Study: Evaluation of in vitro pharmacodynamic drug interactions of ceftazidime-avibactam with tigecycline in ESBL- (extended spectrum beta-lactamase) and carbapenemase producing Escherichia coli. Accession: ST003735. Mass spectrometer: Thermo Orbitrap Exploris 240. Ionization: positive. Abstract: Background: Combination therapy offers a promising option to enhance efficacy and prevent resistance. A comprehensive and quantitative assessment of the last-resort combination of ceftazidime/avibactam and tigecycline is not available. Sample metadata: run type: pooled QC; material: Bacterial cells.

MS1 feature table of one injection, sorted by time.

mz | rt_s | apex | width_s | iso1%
687.4097 | 170 | 6.3e5 | 19 | -
279.1601 | 171 | 1.5e6 | 8 | -
124.0392 | 171 | 1.5e6 | 17 | -
183.1491 | 171 | 8.4e5 | 15 | -
280.1674 | 171 | 8.3e5 | 10 | -
291.1701 | 171 | 6.3e5 | 22 | -
306.1083 | 172 | 2.1e6 | 6 | 28
156.1130 | 172 | 1.4e6 | 9 | -
288.0977 | 172 | 8.5e5 | 6 | -
576.3134 | 172 | 7.6e5 | 15 | -
231.1623 | 173 | 1.5e6 | 6 | -
251.1568 | 174 | 2.0e6 | 31 | -
251.1611 | 174 | 8.5e5 | 42 | -
272.1391 | 174 | 6.5e5 | 12 | -
231.1585 | 175 | 8.1e5 | 16 | -
719.4328 | 175 | 6.9e5 | 17 | -
558.3279 | 176 | 2.0e6 | 19 | 30
721.3869 | 176 | 1.6e6 | 14 | 49
251.1420 | 176 | 1.4e6 | 15 | -
701.4072 | 176 | 1.2e6 | 25 | 37
164.0705 | 176 | 7.5e5 | 10 | -
351.2106 | 177 | 1.1e6 | 13 | -
741.4285 | 177 | 1.1e6 | 8 | 37
251.1433 | 177 | 9.4e5 | 8 | -
408.2491 | 178 | 6.8e6 | 12 | 23
240.1018 | 178 | 6.2e6 | 12 | 18
265.1632 | 178 | 9.4e5 | 11 | -
721.4487 | 178 | 8.7e5 | 10 | 49
493.2269 | 178 | 7.1e5 | 18 | -
219.1127 | 178 | 6.4e5 | 9 | -
228.4186 | 178 | 6.0e5 | 7 | -
350.2073 | 179 | 6.0e6 | 13 | -
644.3758 | 179 | 2.0e6 | 7 | 42
378.2134 | 179 | 1.1e6 | 24 | 26
622.3802 | 180 | 1.8e6 | 12 | 35
735.3913 | 180 | 1.1e6 | 11 | 32
362.2109 | 180 | 9.7e5 | 12 | -
513.2676 | 180 | 9.3e5 | 12 | -
624.3966 | 180 | 9.1e5 | 11 | -
128.0705 | 180 | 8.9e5 | 18 | -
699.3911 | 180 | 8.8e5 | 20 | -
416.2153 | 180 | 7.6e5 | 10 | -
206.1175 | 180 | 7.4e5 | 9 | -
85.0759 | 181 | 1.7e6 | 8 | -
245.1284 | 181 | 1.0e6 | 15 | 26
580.3702 | 181 | 1.0e6 | 14 | 34
173.1283 | 181 | 9.5e5 | 32 | -
231.1585 | 181 | 8.5e5 | 20 | -
526.2738 | 181 | 7.8e5 | 17 | -
489.2368 | 181 | 6.3e5 | 19 | -
189.1021 | 181 | 6.2e5 | 11 | -
261.0902 | 182 | 5.1e6 | 15 | 9
445.3018 | 182 | 2.3e6 | 14 | 20
521.1729 | 182 | 1.1e6 | 9 | 23
658.3789 | 182 | 9.8e5 | 7 | -
209.1284 | 182 | 9.8e5 | 16 | -
235.1440 | 182 | 7.9e5 | 14 | -
266.1515 | 182 | 6.2e5 | 12 | -
120.0807 | 183 | 3.1e6 | 19 | -
265.1470 | 183 | 1.2e6 | 8 | -
285.1343 | 185 | 4.1e6 | 18 | 18
525.2703 | 185 | 2.6e6 | 15 | -
556.3334 | 185 | 1.1e6 | 12 | 31
166.0861 | 187 | 4.9e6 | 7 | -
396.1950 | 187 | 1.7e6 | 12 | 24
320.1636 | 187 | 1.1e6 | 69 | -
607.3805 | 187 | 8.6e5 | 24 | -
358.1429 | 187 | 7.0e5 | 19 | -
312.1915 | 187 | 7.0e5 | 36 | -
132.1018 | 188 | 6.6e6 | 20 | -
287.1711 | 188 | 4.6e6 | 9 | 13
115.0694 | 188 | 1.2e6 | 12 | -
227.1252 | 188 | 7.6e5 | 10 | -
342.2133 | 189 | 2.0e6 | 12 | 17
231.1622 | 189 | 1.7e6 | 17 | -
229.1478 | 189 | 1.2e6 | 45 | -
229.1470 | 190 | 1.3e6 | 29 | -
72.0806 | 192 | 7.7e6 | 20 | 5
429.2817 | 192 | 1.2e6 | 16 | 27
314.2072 | 193 | 7.6e6 | 18 | 17
166.0860 | 193 | 4.4e6 | 3 | -
415.2548 | 193 | 1.6e6 | 71 | 22
104.0527 | 193 | 1.2e6 | 11 | -
120.0806 | 194 | 1.5e6 | 10 | -
357.1653 | 194 | 1.3e6 | 11 | -
313.1544 | 195 | 8.9e5 | 10 | 22
487.3122 | 196 | 1.3e6 | 18 | -
185.1283 | 196 | 1.3e6 | 17 | -
227.1753 | 196 | 9.3e5 | 14 | -
619.3439 | 196 | 9.1e5 | 16 | -
165.1021 | 196 | 6.7e5 | 18 | -
231.1620 | 197 | 1.9e6 | 9 | -
556.3698 | 198 | 3.1e6 | 17 | -
586.2868 | 198 | 6.9e5 | 30 | 41
579.3578 | 199 | 6.3e5 | 29 | -
590.3543 | 199 | 6.0e5 | 17 | -
346.2333 | 200 | 2.1e6 | 20 | -
305.1491 | 200 | 1.9e6 | 16 | -
641.4224 | 200 | 1.1e6 | 18 | -
199.1804 | 200 | 6.7e5 | 11 | -
144.0654 | 200 | 6.6e5 | 38 | -
229.1643 | 200 | 6.3e5 | 40 | -
557.3733 | 201 | 9.6e5 | 15 | -
655.4380 | 201 | 7.8e5 | 14 | 44
233.1493 | 201 | 6.9e5 | 53 | -
249.0902 | 202 | 1.5e6 | 15 | -
643.4380 | 203 | 3.0e6 | 18 | -
186.0872 | 203 | 2.1e6 | 8 | -
479.2527 | 203 | 6.0e5 | 12 | 39
578.3545 | 203 | 1.8e6 | 31 | -
417.2164 | 203 | 1.0e6 | 22 | -
104.1043 | 203 | 8.7e5 | 13 | -
72.0807 | 204 | 5.2e6 | 13 | -
413.2755 | 204 | 2.9e6 | 22 | 26
584.3216 | 204 | 7.7e5 | 16 | 50
726.3692 | 204 | 6.3e5 | 10 | 48
644.4413 | 205 | 9.0e5 | 21 | -
297.1264 | 206 | 6.6e6 | 28 | 17
104.1046 | 206 | 1.3e6 | 8 | -
359.1598 | 208 | 1.6e6 | 18 | -
120.0806 | 208 | 1.2e6 | 7 | -
231.2172 | 208 | 9.7e5 | 8 | -
403.1497 | 209 | 4.4e6 | 19 | 23
445.3018 | 209 | 1.2e6 | 15 | -
231.1887 | 209 | 8.7e5 | 7 | -
619.4745 | 210 | 8.7e5 | 5 | -
534.4219 | 210 | 8.0e5 | 7 | -
633.3121 | 211 | 1.7e6 | 17 | 35
653.4200 | 211 | 1.1e6 | 15 | 38
631.4379 | 212 | 7.3e6 | 16 | 37
437.3693 | 212 | 2.6e6 | 7 | 20
231.1575 | 212 | 1.1e6 | 12 | -
138.0912 | 213 | 8.8e5 | 8 | -
207.2066 | 213 | 7.5e5 | 5 | -
552.3500 | 213 | 6.6e5 | 16 | -
171.1490 | 214 | 3.9e6 | 18 | 15
302.2072 | 214 | 2.8e6 | 16 | 18
104.1097 | 214 | 1.3e6 | 5 | -
259.1651 | 214 | 1.2e6 | 16 | -
652.4098 | 214 | 1.1e6 | 10 | -
364.1865 | 214 | 8.5e5 | 10 | -
542.3907 | 214 | 7.8e5 | 7 | -
550.3341 | 215 | 4.2e6 | 17 | 30
270.1810 | 215 | 7.4e5 | 36 | -
533.3732 | 215 | 6.2e5 | 15 | -
245.1281 | 216 | 1.1e6 | 11 | -
317.2197 | 216 | 1.0e6 | 14 | -
570.3024 | 216 | 9.4e5 | 12 | 40
228.4185 | 216 | 9.0e5 | 18 | -
156.0766 | 216 | 6.3e5 | 15 | -
617.4223 | 216 | 6.2e5 | 16 | -
231.1760 | 217 | 7.3e6 | 22 | -
399.2599 | 217 | 4.8e6 | 20 | 22
566.3542 | 217 | 4.4e6 | 14 | -
231.1598 | 217 | 3.7e6 | 9 | -
459.2598 | 217 | 3.2e6 | 49 | 31
213.1596 | 217 | 3.0e6 | 39 | -
651.4067 | 217 | 2.9e6 | 10 | -
338.2046 | 217 | 2.3e6 | 21 | 26
557.4015 | 217 | 1.4e6 | 25 | -
121.0646 | 217 | 1.2e6 | 9 | -
281.0985 | 217 | 1.2e6 | 12 | -
229.0973 | 217 | 1.2e6 | 9 | -
236.1157 | 217 | 1.1e6 | 22 | -
671.3748 | 217 | 6.3e5 | 7 | -
530.3542 | 217 | 6.2e5 | 13 | -
73.0839 | 217 | 6.2e5 | 8 | -
72.0794 | 217 | 4.3e6 | 11 | -
185.1647 | 217 | 3.9e6 | 33 | 14
231.1231 | 217 | 1.9e6 | 8 | -
482.2967 | 217 | 1.5e6 | 19 | 27
629.4222 | 217 | 1.4e6 | 19 | 45
497.2424 | 217 | 1.2e6 | 11 | -
374.1474 | 217 | 6.1e5 | 14 | -
231.1776 | 218 | 7.2e6 | 24 | -
233.1742 | 218 | 4.3e6 | 23 | -
564.3385 | 218 | 2.1e6 | 19 | 27
231.1820 | 218 | 2.0e6 | 18 | -
219.1490 | 218 | 1.5e6 | 12 | -
532.3699 | 218 | 1.4e6 | 17 | -
272.1965 | 218 | 7.6e5 | 18 | -
232.1672 | 219 | 7.2e6 | 22 | -
247.1437 | 219 | 2.2e6 | 14 | 20
231.2173 | 219 | 2.2e6 | 10 | -
238.1375 | 219 | 1.9e6 | 23 | -
567.3575 | 219 | 1.7e6 | 12 | -
358.1734 | 219 | 8.4e5 | 17 | -
598.3228 | 219 | 6.2e5 | 21 | -
354.1786 | 220 | 1.3e6 | 21 | 25
87.0996 | 220 | 8.5e5 | 26 | -
271.1893 | 221 | 4.3e6 | 12 | 9
461.3329 | 222 | 1.4e6 | 17 | 28
585.4072 | 222 | 1.4e6 | 10 | 23
228.4169 | 222 | 1.1e6 | 24 | -
560.3284 | 222 | 8.1e5 | 15 | -
304.2995 | 223 | 2.3e6 | 44 | -
86.0947 | 224 | 1.2e6 | 37 | -
270.2051 | 224 | 6.7e5 | 11 | -
236.1219 | 225 | 7.9e6 | 44 | -
166.0861 | 225 | 5.7e6 | 33 | -
270.1825 | 225 | 2.5e6 | 11 | -
112.0868 | 225 | 2.5e6 | 12 | -
270.2002 | 225 | 1.3e6 | 13 | -
231.1864 | 225 | 1.2e6 | 6 | -
723.3908 | 225 | 1.2e6 | 12 | -
461.2424 | 226 | 3.5e6 | 21 | 23
231.2195 | 226 | 1.6e6 | 13 | 16
342.2495 | 226 | 1.6e6 | 7 | -
556.3333 | 226 | 6.1e5 | 9 | -
491.2859 | 227 | 7.6e6 | 19 | 27
231.1214 | 227 | 2.0e6 | 17 | -
548.3647 | 227 | 1.1e6 | 23 | -
639.4184 | 227 | 9.9e5 | 9 | -
200.1279 | 229 | 1.2e6 | 11 | -
385.2442 | 230 | 3.5e6 | 17 | 28
562.3804 | 230 | 1.0e6 | 24 | -
279.1334 | 230 | 7.7e5 | 18 | -
352.1629 | 230 | 6.3e5 | 12 | -
315.2103 | 230 | 6.0e6 | 18 | 10
493.2286 | 230 | 2.0e6 | 18 | -
627.4065 | 230 | 1.5e6 | 11 | 43
259.1285 | 230 | 9.5e5 | 15 | -
102.0548 | 230 | 6.4e5 | 74 | -
271.1762 | 233 | 1.3e6 | 17 | -
221.0919 | 234 | 5.2e6 | 18 | 14
160.1330 | 234 | 3.7e6 | 17 | 8
532.3097 | 234 | 1.3e6 | 24 | 28
543.3575 | 234 | 6.7e5 | 18 | -
639.4048 | 234 | 6.6e5 | 13 | -
131.1177 | 235 | 3.3e6 | 9 | 9
221.1032 | 235 | 9.9e5 | 23 | -
196.0966 | 235 | 6.5e5 | 20 | -
90.0548 | 238 | 3.0e6 | 27 | -
542.3541 | 238 | 2.0e6 | 18 | -
131.1177 | 239 | 2.8e6 | 6 | -
426.2020 | 239 | 1.7e6 | 23 | 41
442.2655 | 239 | 1.6e6 | 17 | -
779.5121 | 239 | 6.5e5 | 19 | 55
548.2835 | 240 | 8.2e5 | 25 | -
319.2053 | 240 | 6.6e5 | 22 | -
380.2175 | 240 | 6.5e5 | 16 | -
173.1282 | 240 | 6.3e5 | 20 | -
120.0806 | 241 | 2.6e6 | 14 | -
216.1424 | 241 | 1.0e6 | 34 | -
454.2654 | 241 | 8.1e5 | 12 | -
147.1126 | 242 | 8.1e5 | 58 | -
738.4745 | 243 | 3.5e6 | 14 | 44
229.1454 | 244 | 5.3e6 | 23 | -
576.3411 | 244 | 1.3e6 | 13 | 34
229.1726 | 244 | 8.1e5 | 16 | -
340.1691 | 244 | 7.1e5 | 17 | -
84.0806 | 244 | 6.8e5 | 28 | -
295.1760 | 245 | 2.5e6 | 24 | -
348.1948 | 245 | 1.3e6 | 16 | 16
265.1453 | 245 | 6.7e5 | 24 | -
335.1710 | 245 | 6.6e5 | 12 | -
120.0806 | 246 | 2.7e6 | 6 | -
132.0653 | 246 | 2.3e6 | 197 | -
339.1659 | 248 | 3.9e6 | 18 | -
355.1497 | 248 | 2.3e6 | 26 | 22
435.1757 | 248 | 7.2e5 | 34 | -
392.1923 | 249 | 7.7e5 | 7 | -
120.0805 | 250 | 3.5e6 | 4 | -
751.5059 | 250 | 1.2e6 | 13 | 61
70.0637 | 251 | 6.1e6 | 6 | -
229.1931 | 251 | 6.3e5 | 6 | -
596.3279 | 252 | 6.9e5 | 13 | -
72.0806 | 253 | 3.1e6 | 22 | -
229.1997 | 253 | 2.1e6 | 10 | -
229.1639 | 254 | 6.2e6 | 19 | -
183.1490 | 254 | 1.8e6 | 26 | -
583.2963 | 254 | 1.4e6 | 18 | 39
213.1594 | 254 | 9.6e5 | 5 | -
244.1922 | 254 | 6.4e5 | 27 | -
635.4115 | 255 | 4.3e6 | 14 | 38
361.1948 | 255 | 2.0e6 | 41 | -
583.3914 | 255 | 1.4e6 | 9 | 37
311.1596 | 255 | 8.5e5 | 21 | -
467.2970 | 255 | 1.2e6 | 8 | -
229.1080 | 256 | 3.6e6 | 5 | 13
229.1407 | 256 | 2.9e6 | 19 | -
416.2151 | 256 | 1.4e6 | 15 | -
74.0711 | 257 | 6.7e6 | 6 | -
587.3865 | 257 | 1.4e6 | 6 | -
543.3604 | 257 | 1.1e6 | 7 | -
561.3000 | 257 | 6.0e5 | 18 | -
457.3016 | 258 | 4.9e6 | 20 | 27
432.1889 | 258 | 1.0e6 | 17 | -
669.3954 | 258 | 9.8e5 | 11 | -
251.1364 | 259 | 2.1e6 | 15 | -
742.4692 | 259 | 2.1e6 | 14 | -
536.3048 | 259 | 1.3e6 | 15 | -
656.3647 | 259 | 1.0e6 | 15 | -
267.1102 | 259 | 9.4e5 | 5 | -
558.3125 | 259 | 7.2e5 | 13 | -
539.3180 | 260 | 6.3e6 | 20 | 29
229.2018 | 260 | 3.7e6 | 17 | 12
214.1185 | 260 | 1.9e6 | 10 | -
87.0996 | 260 | 1.6e6 | 38 | -
699.4465 | 260 | 9.7e5 | 17 | -
554.3536 | 260 | 8.7e5 | 9 | -
527.3068 | 260 | 8.5e5 | 10 | -
120.0806 | 261 | 7.0e6 | 11 | -
132.0987 | 261 | 1.6e6 | 4 | -
578.3206 | 261 | 1.0e6 | 26 | -
86.0948 | 261 | 1.0e6 | 7 | -
607.3803 | 261 | 8.3e5 | 11 | -
229.1684 | 262 | 2.1e6 | 9 | -
547.3526 | 262 | 8.2e5 | 11 | -
620.3642 | 262 | 7.4e5 | 21 | -
70.0641 | 263 | 7.9e6 | 6 | 7
562.3261 | 263 | 1.4e6 | 10 | -
346.2332 | 263 | 1.1e6 | 13 | -
229.1314 | 263 | 9.7e5 | 8 | -
471.3006 | 264 | 3.3e6 | 16 | 13
698.4433 | 264 | 2.6e6 | 17 | -
243.1831 | 264 | 1.7e6 | 15 | -
755.5006 | 264 | 1.2e6 | 11 | 44
552.2785 | 264 | 1.2e6 | 19 | -
181.0970 | 264 | 1.0e6 | 13 | -
492.2786 | 264 | 8.0e5 | 15 | -
712.4777 | 264 | 6.6e5 | 9 | -
334.1792 | 265 | 1.4e6 | 14 | 31
743.4728 | 265 | 9.7e5 | 11 | -
686.3594 | 265 | 6.4e5 | 14 | -
242.1777 | 266 | 9.5e5 | 9 | -
701.4431 | 266 | 8.0e5 | 17 | -
711.4749 | 267 | 1.5e6 | 10 | -
212.0739 | 267 | 1.3e6 | 18 | -
297.1553 | 267 | 6.5e5 | 13 | -
543.3858 | 267 | 6.3e5 | 10 | -
167.0894 | 268 | 7.0e6 | 7 | -
225.1598 | 268 | 3.8e6 | 12 | 16
358.2081 | 268 | 1.4e6 | 13 | -
714.4748 | 268 | 6.3e5 | 8 | -
417.2162 | 269 | 1.8e6 | 19 | -
559.3806 | 269 | 9.0e5 | 17 | -
173.1395 | 269 | 6.0e5 | 9 | -
173.1283 | 270 | 4.2e6 | 16 | 10
473.2964 | 270 | 4.0e6 | 19 | 26
392.2177 | 270 | 2.4e6 | 22 | 26
158.0963 | 270 | 1.8e6 | 8 | -
299.1598 | 270 | 8.4e5 | 23 | -
128.0704 | 270 | 6.2e5 | 32 | -
201.1232 | 271 | 4.8e6 | 16 | 10
188.0704 | 271 | 6.2e5 | 6 | -
423.2598 | 272 | 3.2e6 | 29 | 24
663.4275 | 272 | 2.2e6 | 15 | 35
530.3540 | 272 | 2.0e6 | 33 | -
72.0803 | 272 | 1.9e6 | 4 | -
214.0862 | 272 | 1.7e6 | 9 | -
229.2033 | 272 | 1.1e6 | 5 | -
221.0919 | 273 | 1.5e6 | 16 | -
508.2522 | 273 | 9.7e5 | 14 | -
433.2441 | 273 | 8.9e5 | 12 | -
297.1263 | 273 | 7.7e5 | 13 | -
130.0973 | 273 | 7.6e5 | 9 | -
685.4092 | 273 | 6.0e5 | 16 | -
136.0745 | 274 | 8.8e5 | 15 | -
264.1351 | 274 | 8.6e5 | 9 | -
60.0443 | 274 | 7.8e5 | 10 | -
626.3749 | 275 | 3.0e6 | 11 | 31
167.0830 | 275 | 8.6e5 | 7 | -
479.2970 | 276 | 1.4e6 | 50 | -
296.1623 | 276 | 1.1e6 | 12 | -
302.2071 | 277 | 2.0e6 | 16 | -
287.1711 | 277 | 1.9e6 | 22 | -
136.0756 | 277 | 1.3e6 | 10 | -
589.3221 | 278 | 1.8e6 | 9 | 35
317.1469 | 278 | 6.6e5 | 10 | -
311.1023 | 279 | 5.9e6 | 11 | 17
126.1007 | 279 | 1.0e6 | 7 | -
523.3119 | 280 | 4.5e6 | 11 | 33
263.1459 | 280 | 3.9e6 | 6 | -
187.1440 | 280 | 3.1e6 | 14 | -
546.3490 | 280 | 2.2e6 | 39 | -
207.0875 | 280 | 1.5e6 | 16 | -
564.3384 | 280 | 1.4e6 | 15 | 31
251.1224 | 280 | 9.9e5 | 12 | -
103.0541 | 281 | 3.4e6 | 7 | -
354.1995 | 281 | 3.0e6 | 27 | 22
557.2964 | 281 | 2.9e6 | 9 | 33
250.1300 | 281 | 1.6e6 | 15 | -
371.1769 | 281 | 8.9e5 | 14 | -
443.2498 | 281 | 6.9e5 | 17 | -
159.1126 | 281 | 6.1e5 | 79 | -
586.3074 | 281 | 6.0e5 | 17 | -
166.0809 | 281 | 3.1e6 | 12 | -
167.0833 | 281 | 2.1e6 | 7 | -
523.2393 | 281 | 1.5e6 | 11 | -
538.2583 | 281 | 8.4e5 | 19 | 56
236.0915 | 282 | 1.0e6 | 10 | -
561.2912 | 282 | 7.7e5 | 7 | -
614.2711 | 282 | 7.7e5 | 7 | -
355.2337 | 282 | 7.5e5 | 19 | -
104.0527 | 282 | 7.4e5 | 14 | -
334.1395 | 282 | 6.7e5 | 9 | -
166.0821 | 283 | 6.5e6 | 10 | -
263.1991 | 283 | 1.5e6 | 16 | -
263.0828 | 283 | 1.5e6 | 7 | -
